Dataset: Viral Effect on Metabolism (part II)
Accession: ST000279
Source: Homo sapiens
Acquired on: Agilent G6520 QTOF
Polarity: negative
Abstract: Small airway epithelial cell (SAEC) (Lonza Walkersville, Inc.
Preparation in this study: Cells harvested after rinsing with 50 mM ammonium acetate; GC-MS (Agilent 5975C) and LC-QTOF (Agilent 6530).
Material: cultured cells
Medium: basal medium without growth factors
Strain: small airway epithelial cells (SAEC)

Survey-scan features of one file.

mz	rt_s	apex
273.992	786	3.1e3
1041.043	786	1.9e3
253.217	786	1.9e3
430.980	786	1.8e3
691.974	786	1.4e3
1062.019	786	1.3e3
530.037	786	1.3e3
241.964	786	1.2e3
269.248	786	1.2e3
566.034	787	1.7e3
204.004	787	1.5e3
360.047	787	1.4e3
522.068	788	3.1e3
266.004	788	1.8e3
582.006	788	1.8e3
528.078	789	2.0e3
266.006	789	1.6e3
1076.081	789	1.2e3
751.043	789	1.2e3
186.002	790	3.7e3
538.044	790	3.2e3
885.066	790	2.4e3
250.029	790	1.5e3
228.047	790	1.5e3
1054.100	790	1.4e3
415.010	790	1.4e3
747.042	790	1.3e3
506.094	790	1.2e3
729.057	790	1.2e3
239.967	791	3.0e3
576.001	791	2.6e3
406.966	791	1.8e3
769.023	791	1.5e3
597.983	791	1.4e3
1022.153	791	1.3e3
687.107	791	1.2e3
1060.110	791	1.2e3
809.149	791	1.2e3
1038.125	792	2.0e3
662.338	792	1.3e3
185.005	793	2.3e3
684.082	794	3.6e3
396.071	794	1.3e3
165.020	795	1.5e3
345.082	795	1.3e3
584.010	795	1.1e3
305.940	796	3.1e3
195.035	796	1.2e3
722.040	797	1.8e3
329.956	797	1.3e3
472.252	799	1.5e3
662.367	799	1.3e3
530.301	799	1.2e3
351.091	800	1.2e3
375.182	800	1.2e3
461.280	801	3.3e3
435.285	801	2.6e3
470.255	801	2.0e3
475.300	801	2.0e3
182.044	801	1.6e3
253.069	801	1.5e3
418.251	801	1.5e3
271.080	801	1.5e3
60.994	801	1.4e3
347.212	801	1.4e3
304.170	801	1.4e3
192.069	801	1.3e3
490.290	801	1.2e3
276.853	801	1.2e3
420.253	801	1.2e3
531.291	801	1.2e3
489.281	802	3.4e3
447.273	802	3.4e3
476.331	802	2.8e3
154.915	802	2.7e3
136.937	802	1.9e3
61.989	802	1.8e3
391.247	802	1.7e3
330.979	802	1.2e3
334.144	802	1.2e3
592.327	802	1.1e3
202.053	803	2.8e3
582.368	803	2.3e3
274.051	803	2.0e3
291.100	803	1.9e3
515.292	803	1.9e3
205.053	803	1.7e3
432.264	803	1.7e3
513.288	803	1.6e3
244.905	803	1.6e3
236.860	803	1.5e3
609.359	803	1.4e3
174.958	803	1.3e3
608.383	803	1.3e3
326.850	803	1.3e3
128.044	806	2.3e3
263.052	806	2.1e3
220.079	806	1.8e3
260.896	806	1.8e3
450.334	806	1.7e3
